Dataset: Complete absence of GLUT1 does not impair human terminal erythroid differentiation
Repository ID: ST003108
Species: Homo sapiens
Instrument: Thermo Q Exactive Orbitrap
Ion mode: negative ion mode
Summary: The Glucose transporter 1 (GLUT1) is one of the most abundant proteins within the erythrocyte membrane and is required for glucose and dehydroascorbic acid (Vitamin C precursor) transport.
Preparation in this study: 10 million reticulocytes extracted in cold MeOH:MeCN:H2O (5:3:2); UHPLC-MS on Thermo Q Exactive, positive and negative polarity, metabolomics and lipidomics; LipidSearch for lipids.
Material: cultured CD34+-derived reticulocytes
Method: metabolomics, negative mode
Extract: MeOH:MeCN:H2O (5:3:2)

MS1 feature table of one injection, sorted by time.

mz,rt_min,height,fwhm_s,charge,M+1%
236.0957,3.48,9.8e3,30,-,-
271.1185,3.48,9.5e3,23,-,-
150.0006,3.48,9.3e3,10,-,-
203.0737,3.48,8.5e3,3,-,-
152.0010,3.48,6.7e3,3,-,-
297.1526,3.48,6.4e4,48,1,23
567.5354,3.48,5.2e4,2,1,45
445.3715,3.48,4.9e4,3,1,39
589.4685,3.48,4.8e4,3,1,43
329.2696,3.48,4.2e4,3,1,22
757.6564,3.48,4.0e4,3,1,74
293.1794,3.48,3.3e4,37,-,-
287.9939,3.48,2.9e4,27,-,-
321.2371,3.48,2.5e4,2,-,-
925.8447,3.48,1.9e4,2,1,66
794.5736,3.48,1.5e4,3,-,-
367.2249,3.48,1.2e4,2,-,-
279.1632,3.48,1.0e4,36,-,-
213.0762,3.48,8.8e3,3,-,-
273.0750,3.48,8.0e3,8,-,-
138.8587,3.48,7.9e3,3,-,-
368.2648,3.49,5.5e4,45,-,-
487.2676,3.49,2.1e4,12,-,-
537.3821,3.49,2.0e4,43,-,-
344.1733,3.49,1.7e4,16,-,-
451.2915,3.49,1.3e4,5,-,-
720.1499,3.49,1.3e4,4,-,-
821.5651,3.49,1.3e4,30,-,-
197.0134,3.49,1.1e4,33,-,-
227.0920,3.49,1.0e4,5,-,-
780.5668,3.49,1.0e4,6,-,-
499.0897,3.49,1.0e4,26,-,-
423.0736,3.49,1.0e4,11,-,-
369.2581,3.49,9.7e3,10,-,-
174.9329,3.49,9.4e3,12,-,-
311.2953,3.49,8.8e3,14,-,-
680.5761,3.49,8.5e3,2,-,-
164.0341,3.49,8.2e3,15,-,-
682.5487,3.49,8.0e3,3,-,-
571.1110,3.49,1.3e4,19,-,-
217.1074,3.50,6.5e3,4,-,-
160.9102,3.51,1.7e4,39,-,-
820.5498,3.51,1.1e4,34,-,-
118.0283,3.51,5.5e3,2,-,-
309.2796,3.52,4.2e4,3,1,20
645.1298,3.52,8.3e3,7,-,-
127.0750,3.52,8.2e3,7,-,-
227.1283,3.52,7.9e3,5,-,-
111.0437,3.52,5.4e3,4,-,-
177.0578,3.55,7.0e3,3,-,-
80.9152,3.55,6.7e3,3,-,-
179.9879,3.55,6.6e3,5,-,-
155.1066,3.55,7.0e3,5,-,-
136.8618,3.58,4.1e4,20,-,-
257.9388,3.58,2.0e4,7,-,-
207.1051,3.58,9.7e3,4,-,-
397.3321,3.58,8.5e3,2,-,-
383.3166,3.59,1.2e4,3,-,-
127.8959,3.60,2.1e4,10,-,-
115.0022,3.60,9.4e3,9,-,-
820.5470,3.60,8.5e3,4,-,-
211.1332,3.60,8.1e3,8,-,-
205.0895,3.60,7.7e3,3,-,-
395.2389,3.60,7.1e3,4,-,-
112.0137,3.60,9.2e3,9,-,-
769.5566,3.60,9.2e3,3,-,-
175.0421,3.61,1.0e4,5,-,-
113.0229,3.62,1.0e4,7,-,-
159.0287,3.62,8.3e3,4,-,-
687.5473,3.62,1.3e4,7,-,-
259.1184,3.62,1.3e4,11,-,-
335.2954,3.62,1.2e4,2,-,-
273.0978,3.63,8.8e3,7,-,-
408.2676,3.64,1.8e4,2,-,-
961.6039,3.64,1.7e4,2,-,-
122.0314,3.64,1.1e4,8,-,-
913.5836,3.64,5.7e4,3,1,66
569.3283,3.64,3.4e4,15,-,-
475.3824,3.64,3.1e4,7,-,-
221.0663,3.64,2.8e4,16,-,-
421.1479,3.64,2.7e4,9,-,-
397.2542,3.64,2.3e4,12,-,-
678.4524,3.64,1.7e4,3,-,-
237.0979,3.65,6.2e4,8,-,-
445.2384,3.65,5.7e4,11,-,-
419.1513,3.65,5.5e4,9,-,-
409.3109,3.65,3.3e4,2,-,-
655.4565,3.65,3.0e4,11,-,-
213.1853,3.65,2.9e4,12,-,-
513.3572,3.65,2.7e4,22,-,-
793.5320,3.65,2.5e4,6,-,-
175.0785,3.65,2.3e4,10,-,-
311.1171,3.65,2.3e4,7,-,-
173.1171,3.65,1.8e4,6,-,-
307.2019,3.65,1.6e4,6,-,-
203.0737,3.65,1.4e4,2,-,-
177.0942,3.65,1.4e4,7,-,-
539.3253,3.65,1.2e4,3,-,-
299.0987,3.66,3.5e4,9,-,-
155.0701,3.66,2.2e4,12,-,-
755.5257,3.66,2.0e4,7,-,-
561.4368,3.66,1.6e4,5,-,-
255.1963,3.66,1.4e4,7,-,-
227.1647,3.66,1.3e4,3,-,-
183.1015,3.66,9.1e3,5,-,-
719.1489,3.66,2.8e4,3,-,-
168.9983,3.66,2.7e4,7,-,-
233.1542,3.66,2.5e4,9,-,-
173.0628,3.66,2.3e4,12,-,-
343.2670,3.66,2.2e4,5,-,-
151.0388,3.66,1.9e4,13,-,-
454.2734,3.66,1.8e4,6,-,-
363.1849,3.66,1.8e4,7,-,-
585.5278,3.66,1.8e4,7,-,-
136.8974,3.66,1.7e4,5,-,-
371.1380,3.66,1.7e4,6,-,-
275.1682,3.66,1.6e4,7,-,-
111.0073,3.66,1.2e4,10,-,-
118.9312,3.67,6.8e4,8,-,-
425.1850,3.67,6.6e4,7,1,30
241.0732,3.67,6.1e4,8,-,-
307.1939,3.67,5.3e4,8,-,-
166.0393,3.67,4.7e4,11,-,-
171.0472,3.67,3.9e4,14,-,-
185.1537,3.67,2.6e4,19,-,-
269.2121,3.67,2.6e4,14,-,-
199.0967,3.67,2.5e4,12,-,-
475.3910,3.67,2.4e4,7,-,-
253.0929,3.67,2.2e4,6,-,-
157.0493,3.67,2.1e4,17,-,-
169.0859,3.67,2.0e4,12,-,-
167.0190,3.67,1.8e4,6,-,-
721.1470,3.67,1.8e4,7,-,-
110.8975,3.67,1.7e4,11,-,-
164.0341,3.67,1.6e4,4,-,-
395.3891,3.67,1.5e4,4,-,-
211.1333,3.67,1.3e4,3,-,-
357.2465,3.67,1.3e4,4,-,-
114.0181,3.67,4.6e4,8,-,-
377.2893,3.67,4.1e4,9,-,-
135.0437,3.67,1.6e4,6,-,-
271.1185,3.67,1.6e4,7,-,-
227.0920,3.67,1.4e4,7,-,-
407.2652,3.68,6.6e4,8,1,25
100.9660,3.68,3.4e4,44,-,-
821.6465,3.68,2.3e4,8,-,-
677.4498,3.68,2.2e4,6,-,-
221.0811,3.68,1.8e4,6,-,-
656.4586,3.68,1.6e4,7,-,-
100.9243,3.68,1.6e4,3,-,-
243.1597,3.68,1.6e4,6,-,-
241.2168,3.69,6.6e4,12,-,-
281.2484,3.69,6.4e4,11,1,33
453.2707,3.69,5.8e4,6,-,-
71.0122,3.69,2.8e4,10,-,-
704.5973,3.69,2.7e4,7,-,-
411.1695,3.69,2.6e4,7,-,-
108.9004,3.69,2.6e4,13,-,-
619.4821,3.69,2.5e4,6,-,-
297.2433,3.69,2.5e4,7,-,-
403.2884,3.69,2.2e4,6,-,-
158.0810,3.69,2.1e4,8,-,-
213.0761,3.69,1.8e4,10,-,-
169.0147,3.69,1.8e4,8,-,-
205.0893,3.69,1.3e4,3,-,-
111.0436,3.69,1.3e4,4,-,-
843.5499,3.69,4.6e4,6,-,-
736.4919,3.69,4.2e4,7,-,-
403.3245,3.69,3.8e4,6,-,-
285.0829,3.69,3.7e4,6,-,-
418.3433,3.69,2.9e4,7,-,-
680.5756,3.69,2.8e4,6,-,-
513.3621,3.69,2.4e4,3,-,-
331.2838,3.69,1.8e4,7,-,-
611.3289,3.69,1.6e4,4,-,-
579.3571,3.70,6.5e4,7,1,40
723.4781,3.70,5.6e4,3,2,103
844.5600,3.70,4.4e4,6,1,51
790.5356,3.70,3.1e4,3,-,-
705.4791,3.70,2.7e4,6,1,67
547.4214,3.70,2.5e4,6,-,-
842.5456,3.70,2.3e4,7,-,-
820.5492,3.70,2.1e4,3,-,-
97.0643,3.70,2.0e4,6,-,-
898.4902,3.70,1.9e4,7,-,-
718.9882,3.70,1.8e4,5,-,-
513.3942,3.71,6.7e4,4,1,42
138.0182,3.71,5.4e4,92,-,-
215.0507,3.71,4.9e4,13,-,-
240.0580,3.71,4.9e4,12,-,-
240.0765,3.71,3.3e4,8,-,-
200.9854,3.71,2.6e4,7,-,-
764.5562,3.71,2.2e4,6,-,-
618.4845,3.71,7.0e4,7,-,-
854.5906,3.71,6.8e4,3,1,60
558.3328,3.71,6.8e4,8,1,29
794.5422,3.71,6.5e4,8,1,53
671.4454,3.71,6.2e4,2,2,87
277.0509,3.71,5.9e4,13,-,-
216.8531,3.71,5.8e4,4,-,-
215.0918,3.71,5.6e4,7,-,-
762.5081,3.71,5.4e4,6,1,61
700.5281,3.71,5.2e4,4,1,53
745.5529,3.71,4.8e4,3,-,-
245.1026,3.71,4.7e4,6,-,-
159.0470,3.71,4.4e4,9,-,-
692.4708,3.71,4.4e4,2,-,-
740.5210,3.71,4.3e4,4,1,38
726.5439,3.71,3.9e4,5,1,57
832.6065,3.71,3.8e4,3,1,63
444.2444,3.71,3.8e4,11,-,-
736.5276,3.71,3.6e4,6,-,-
288.0724,3.71,3.5e4,6,-,-
785.6697,3.71,3.4e4,7,-,-
864.5758,3.71,3.3e4,3,-,-
185.0809,3.71,3.3e4,10,-,-
772.5287,3.71,3.1e4,2,-,-
643.5758,3.71,3.0e4,6,-,-
352.2048,3.71,2.9e4,6,-,-
461.1157,3.71,2.9e4,10,-,-
614.3580,3.71,2.9e4,7,-,-
786.6717,3.71,2.8e4,5,-,-
822.5761,3.71,2.4e4,7,-,-
130.0495,3.71,2.4e4,6,-,-
746.5141,3.71,2.4e4,6,-,-
279.2328,3.71,2.3e4,8,-,-
737.4958,3.71,2.3e4,6,-,-
144.0653,3.71,2.3e4,5,-,-
819.5506,3.71,2.2e4,4,-,-
195.0443,3.71,2.2e4,10,-,-
150.9875,3.71,2.2e4,9,-,-
102.0181,3.71,2.1e4,7,-,-
243.1234,3.71,2.0e4,8,-,-
113.0593,3.71,2.0e4,13,-,-
257.1392,3.71,1.9e4,9,-,-
170.0811,3.71,1.9e4,4,-,-
84.0268,3.71,1.8e4,6,-,-
228.2044,3.71,1.8e4,14,-,-
241.1077,3.71,1.7e4,8,-,-
735.5215,3.71,1.7e4,8,-,-
205.1590,3.71,1.6e4,5,-,-
144.0442,3.71,1.6e4,10,-,-
139.0135,3.71,1.6e4,10,-,-
99.0436,3.71,1.5e4,3,-,-
868.6066,3.72,7.0e4,3,1,56
138.8887,3.72,5.7e4,2,-,-
804.6124,3.72,5.4e4,4,1,53
714.5090,3.72,5.3e4,3,1,55
788.5459,3.72,4.5e4,2,-,-
852.5755,3.72,4.5e4,2,1,50
789.6125,3.72,4.1e4,4,-,-
790.5970,3.72,3.7e4,4,1,51
98.0232,3.72,3.7e4,9,-,-
775.5969,3.72,3.6e4,3,-,-
824.5443,3.72,3.5e4,2,-,-
838.5972,3.72,3.1e4,3,-,-
146.0446,3.72,2.6e4,6,-,-
127.0750,3.72,2.6e4,7,-,-
259.1184,3.72,2.5e4,4,-,-
205.0530,3.72,2.4e4,2,-,-
850.4674,3.72,2.4e4,2,-,-
168.0325,3.72,2.3e4,1,-,-
866.4635,3.72,2.1e4,2,-,-
470.2610,3.72,2.0e4,2,-,-
112.0389,3.72,2.0e4,9,-,-
468.1357,3.72,2.0e4,2,-,-
760.5139,3.72,1.9e4,2,-,-
784.5139,3.72,1.9e4,1,-,-
257.1028,3.72,1.8e4,7,-,-
160.0603,3.72,1.8e4,2,-,-
87.0184,3.72,1.6e4,3,-,-
96.0075,3.72,1.5e4,6,-,-
116.0339,3.72,7.1e4,4,-,-
866.5912,3.72,5.6e4,3,1,56
142.9236,3.72,3.4e4,3,-,-
846.6218,3.72,3.3e4,3,1,60
796.5125,3.72,3.3e4,1,-,-
159.0400,3.72,2.8e4,3,-,-
231.1233,3.72,2.3e4,1,-,-
315.0752,3.72,1.7e4,11,-,-
201.0760,3.73,6.6e4,3,-,-
341.1087,3.73,5.5e4,2,-,-
470.1514,3.73,5.4e4,2,-,-
759.5658,3.73,5.1e4,5,1,42
152.9851,3.73,4.8e4,2,-,-
189.0579,3.73,4.6e4,3,-,-
142.0496,3.73,3.6e4,7,-,-
175.0421,3.73,3.3e4,3,-,-
229.1076,3.73,3.2e4,6,-,-
852.6120,3.73,3.0e4,3,-,-
163.0421,3.73,2.8e4,4,-,-
229.0713,3.73,2.6e4,3,-,-
308.0987,3.73,2.4e4,2,-,-
273.1343,3.73,2.3e4,8,-,-
219.0869,3.73,1.7e4,5,-,-
315.1814,3.73,1.4e4,2,-,-
832.5114,3.74,6.3e4,4,1,48
185.0598,3.74,4.8e4,7,-,-
173.0444,3.74,4.7e4,12,-,-
297.0469,3.74,4.7e4,9,-,-
170.0449,3.74,4.6e4,2,-,-
379.0823,3.74,4.0e4,2,-,-
187.0602,3.74,4.0e4,4,-,-
231.0869,3.74,3.9e4,5,-,-
171.0652,3.74,3.5e4,5,-,-
744.1402,3.74,3.3e4,8,-,-
189.0758,3.74,2.1e4,3,-,-
832.5722,3.74,1.9e4,2,-,-
188.9708,3.74,6.9e4,2,-,-
199.1695,3.74,6.7e4,16,-,-
183.0441,3.74,6.4e4,9,-,-
253.2170,3.74,5.5e4,13,-,-
92.9997,3.74,4.8e4,9,-,-
104.9523,3.74,3.6e4,2,-,-
161.0345,3.74,2.7e4,7,-,-
169.0648,3.74,2.6e4,12,-,-
159.0287,3.74,2.6e4,9,-,-
87.0435,3.74,2.5e4,7,-,-
114.0546,3.74,2.3e4,6,-,-
74.9891,3.74,2.3e4,11,-,-
112.0025,3.74,2.2e4,4,-,-
314.0778,3.74,2.2e4,10,-,-
115.0022,3.74,2.2e4,9,-,-
118.0284,3.74,2.0e4,9,-,-
115.0750,3.75,7.1e4,15,-,-
115.0386,3.75,6.7e4,14,-,-
111.0185,3.75,6.5e4,6,-,-
157.0858,3.75,6.4e4,12,-,-
88.0388,3.75,6.0e4,7,-,-
143.0700,3.75,6.0e4,13,-,-
85.0279,3.75,5.6e4,5,-,-
121.9426,3.75,5.5e4,2,-,-
203.0223,3.75,5.5e4,2,-,-
161.0444,3.75,5.5e4,5,-,-
165.0182,3.75,5.2e4,9,-,-
161.9342,3.75,5.0e4,3,-,-
101.0229,3.75,4.7e4,10,-,-
202.0249,3.75,4.6e4,2,-,-
142.9739,3.75,3.9e4,2,-,-
224.0269,3.75,3.8e4,13,-,-
165.8362,3.75,3.3e4,2,-,-
131.0699,3.75,3.2e4,10,-,-
153.8674,3.75,3.1e4,2,-,-
192.9576,3.75,2.8e4,2,-,-
225.0246,3.75,2.8e4,11,-,-
235.9732,3.75,2.8e4,2,-,-
173.1172,3.75,2.5e4,3,-,-
100.0025,3.75,2.4e4,3,-,-
145.0857,3.75,2.4e4,4,-,-
159.1014,3.75,2.2e4,3,-,-
163.0601,3.75,2.2e4,6,-,-
156.0654,3.75,2.0e4,12,-,-
135.0437,3.75,1.8e4,6,-,-
201.9052,3.75,1.8e4,4,-,-
292.8912,3.75,1.6e4,2,-,-
119.0334,3.75,1.6e4,4,-,-
229.1440,3.75,1.6e4,3,-,-
84.0268,3.75,1.5e4,6,-,-
227.1284,3.75,1.3e4,2,-,-
482.2541,3.76,4.7e4,3,2,62
743.1396,3.76,3.8e4,9,-,-
118.9680,3.76,3.6e4,6,-,-
185.1173,3.76,3.4e4,4,-,-
261.0253,3.76,3.0e4,2,-,-
190.0136,3.76,2.9e4,9,-,-
129.0179,3.76,2.8e4,10,-,-
242.1757,3.76,2.7e4,10,-,-
116.0702,3.76,2.6e4,6,-,-
164.9256,3.76,2.6e4,2,-,-
554.3458,3.76,2.6e4,2,-,-
745.1382,3.76,2.5e4,7,-,-
103.0385,3.76,2.1e4,9,-,-
291.9026,3.76,2.1e4,3,-,-
174.0397,3.76,1.7e4,2,-,-
221.0810,3.76,1.6e4,4,-,-
138.9313,3.76,1.3e4,3,-,-
279.8701,3.76,6.6e4,2,-,-
242.9030,3.76,6.6e4,2,-,-
380.8473,3.76,6.2e4,1,-,-
85.0062,3.76,6.2e4,2,-,-
138.9693,3.76,6.0e4,3,-,-
201.9485,3.76,6.0e4,3,-,-
131.0156,3.76,5.3e4,3,-,-
100.9659,3.76,5.2e4,2,-,-
130.0860,3.76,5.2e4,4,-,-
358.8435,3.76,5.0e4,2,-,-
204.9407,3.76,4.9e4,2,-,-
241.9071,3.76,4.9e4,2,-,-
436.8204,3.76,4.8e4,2,-,-
179.9435,3.76,4.2e4,2,-,-
101.0592,3.76,4.2e4,5,-,-
144.9733,3.76,3.8e4,2,-,-
438.8170,3.76,3.7e4,1,-,-
203.9443,3.76,3.5e4,2,-,-
315.8935,3.76,3.0e4,5,-,-
282.9185,3.76,2.8e4,2,-,-
95.0235,3.76,2.8e4,10,-,-
127.8959,3.76,2.7e4,5,-,-
283.9179,3.76,2.7e4,2,-,-
285.9137,3.76,2.3e4,2,-,-
